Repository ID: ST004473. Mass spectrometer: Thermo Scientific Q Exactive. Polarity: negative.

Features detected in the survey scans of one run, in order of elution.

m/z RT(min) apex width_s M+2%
114.936 1.11 5.9e4 10 -
151.061 1.14 1.9e5 5 -
94.951 1.16 7.8e4 15 -
116.032 1.16 6.7e4 15 -
91.030 1.17 3.6e4 8 -
136.017 1.21 6.2e4 5 -
151.061 1.25 1.8e5 37 -
91.030 1.27 3.9e4 4 -
114.066 1.27 3.8e4 23 -
114.936 1.33 5.4e4 16 -
91.030 1.34 4.9e4 4 -
130.040 1.37 8.5e4 11 -
120.987 1.37 5.6e4 16 -
130.134 1.39 8.0e4 18 -
136.017 1.39 6.7e4 40 -
95.010 1.39 5.8e4 6 -
115.004 1.45 5.7e4 16 -
91.030 1.48 4.1e4 16 -
132.057 1.49 3.8e4 9 -
130.040 1.56 6.9e4 5 -
120.987 1.56 5.5e4 6 -
121.072 1.59 5.6e4 8 -
91.030 1.63 4.1e4 10 -
116.032 1.66 3.9e4 23 -
88.998 1.66 3.7e4 25 -
130.135 1.69 5.0e4 20 -
130.134 1.72 5.8e4 8 -
121.072 1.72 5.3e4 9 -
145.051 1.77 5.1e4 9 -
118.918 1.85 4.3e4 48 -
116.035 1.86 5.5e4 41 -
489.278 1.87 2.8e5 9 -
433.141 1.88 8.0e4 8 -
98.949 1.89 3.3e5 10 -
100.946 1.89 1.1e5 9 -
119.976 1.91 3.6e4 67 -
121.072 1.92 4.7e4 8 -
95.010 1.92 4.2e4 18 -
473.283 1.93 1.5e5 8 -
332.174 1.93 5.6e4 8 -
321.211 1.93 5.1e4 10 -
217.977 1.94 4.5e4 9 -
200.986 1.94 4.3e4 9 -
218.979 1.95 1.1e5 9 -
145.051 1.96 4.7e4 6 -
187.007 1.97 1.1e5 8 -
158.987 1.97 5.1e4 9 -
95.010 1.97 4.1e4 18 -
172.991 1.98 3.2e5 9 -
266.151 1.98 8.4e4 10 -
417.211 1.98 5.5e4 8 -
283.111 2.01 8.5e4 8 -
182.010 2.01 3.9e4 9 -
230.997 2.02 3.7e4 8 -
117.004 2.02 3.6e4 15 -
213.964 2.06 3.5e4 10 -
121.072 2.07 4.2e4 13 -
243.992 2.09 8.0e4 15 -
120.987 2.14 4.4e4 37 -
87.003 2.14 3.9e4 34 -
126.953 2.15 1.3e5 4 -
255.088 2.15 6.6e4 6 -
239.129 2.15 4.9e4 8 -
497.168 2.17 1.6e5 6 -
207.012 2.18 6.4e4 7 -
241.072 2.19 1.1e5 6 -
249.078 2.19 5.2e4 6 -
313.239 2.20 3.7e4 6 -
82.954 2.22 1.8e5 8 -
84.951 2.22 7.1e4 8 -
120.988 2.22 3.4e4 12 -
367.358 2.24 6.1e4 10 -
157.915 2.24 3.5e4 5 -
160.914 2.25 4.4e4 6 -
327.233 2.27 3.2e5 6 -
339.327 2.27 6.1e4 7 -
311.296 2.29 3.5e5 6 -
200.986 2.29 5.8e4 21 -
297.280 2.30 5.8e4 5 -
305.249 2.30 5.3e4 5 -
168.067 2.31 1.0e5 6 -
343.899 2.31 3.9e4 29 -
343.286 2.32 2.1e5 5 11
134.895 2.32 1.9e5 30 -
150.056 2.32 1.0e5 16 -
329.249 2.32 5.3e4 5 -
329.270 2.32 4.9e4 5 -
309.280 2.32 4.6e4 7 -
269.249 2.33 3.9e5 5 -
339.927 2.33 1.2e5 13 -
379.252 2.33 7.4e4 5 -
567.536 2.33 7.4e4 4 -
267.233 2.33 6.6e4 8 -
136.892 2.33 6.3e4 32 -
357.938 2.33 6.1e4 12 -
451.151 2.33 5.8e4 7 -
177.997 2.34 1.3e5 6 -
915.599 2.34 1.1e5 7 -
539.504 2.34 7.7e4 5 -
284.113 2.34 6.9e4 4 -
278.001 2.34 5.0e4 26 -
145.051 2.34 4.7e4 20 -
253.218 2.35 3.3e5 7 -
511.473 2.35 7.0e4 4 -
132.057 2.35 5.1e4 3 -
91.030 2.35 4.8e4 8 -
277.217 2.35 3.9e4 5 -
421.876 2.35 3.6e4 13 -
315.254 2.36 3.7e5 5 -
351.221 2.36 8.6e4 5 -
287.612 2.36 6.3e4 5 -
221.987 2.36 6.1e4 5 -
301.239 2.36 5.6e4 5 -
124.984 2.36 5.1e4 14 -
447.135 2.37 2.2e5 5 -
182.046 2.37 2.1e5 7 -
529.463 2.37 1.6e5 9 -
773.589 2.37 1.1e5 7 20
138.056 2.37 7.4e4 11 -
107.050 2.37 6.0e4 7 -
916.603 2.37 5.4e4 8 -
243.900 2.37 5.0e4 13 -
805.578 2.37 4.3e4 7 -
239.202 2.37 4.0e4 7 -
823.740 2.37 3.9e4 5 -
241.218 2.38 3.5e5 7 -
679.318 2.38 6.1e4 7 -
271.228 2.38 4.9e4 7 -
599.490 2.39 1.3e5 7 -
163.040 2.39 1.1e5 7 -
698.287 2.39 6.6e4 6 -
254.031 2.39 6.2e4 5 -
313.239 2.39 4.5e4 6 -
288.620 2.39 3.6e4 7 -
656.556 2.40 2.5e5 9 -
301.217 2.40 1.9e5 10 -
656.425 2.40 1.0e5 12 -
143.991 2.40 9.3e4 32 -
275.046 2.40 8.6e4 14 -
697.293 2.40 8.4e4 6 -
214.109 2.40 6.1e4 6 -
277.181 2.40 5.8e4 5 -
145.051 2.40 4.1e4 10 -
641.537 2.40 3.9e4 8 -
251.014 2.41 1.1e5 9 -
171.056 2.41 4.7e4 6 -
613.506 2.41 4.5e4 9 -
225.186 2.41 3.7e4 10 -
297.244 2.42 3.8e5 6 -
149.024 2.42 1.2e5 9 -
126.936 2.42 3.6e4 7 -
179.038 2.43 2.7e5 4 -
154.015 2.43 2.2e5 10 -
293.176 2.43 2.2e5 6 -
655.422 2.43 2.2e5 13 -
585.329 2.43 1.4e5 7 -
220.147 2.43 5.9e4 13 -
729.589 2.43 3.5e4 7 -
233.155 2.44 3.2e5 12 -
701.558 2.44 7.3e4 8 -
683.584 2.44 6.9e4 8 -
95.010 2.44 4.2e4 21 -
299.075 2.44 3.8e4 10 -
305.024 2.45 6.9e4 10 -
253.124 2.45 6.0e4 5 -
296.617 2.45 5.2e4 5 -
167.038 2.45 4.0e4 8 -
343.171 2.47 9.1e4 5 -
200.174 2.48 8.0e4 5 -
265.181 2.48 6.9e4 4 -
269.212 2.49 3.8e5 5 -
295.228 2.49 5.3e4 8 -
234.158 2.49 5.1e4 11 -
94.951 2.49 4.6e4 20 -
299.259 2.50 2.6e5 5 -
188.952 2.50 1.7e5 6 -
149.009 2.50 1.6e5 8 -
164.035 2.50 1.5e5 5 -
190.949 2.50 1.2e5 4 -
213.015 2.50 9.5e4 6 -
401.088 2.50 8.6e4 4 -
120.045 2.50 8.0e4 4 -
242.176 2.50 7.8e4 3 -
177.092 2.50 5.9e4 15 -
107.036 2.50 5.7e4 3 -
196.025 2.50 5.2e4 4 -
502.419 2.50 4.7e4 4 -
118.918 2.50 3.8e4 5 -
443.248 2.51 3.5e5 8 -
314.078 2.51 1.8e5 3 -
113.024 2.51 1.6e5 6 -
166.040 2.51 1.0e5 6 -
439.247 2.51 7.0e4 3 -
181.992 2.51 6.4e4 2 -
248.093 2.51 4.9e4 3 -
151.948 2.51 4.2e4 3 -
95.976 2.51 4.1e4 10 -
339.327 2.51 3.8e4 3 -
266.074 2.51 3.7e4 16 -
498.274 2.52 1.6e5 6 -
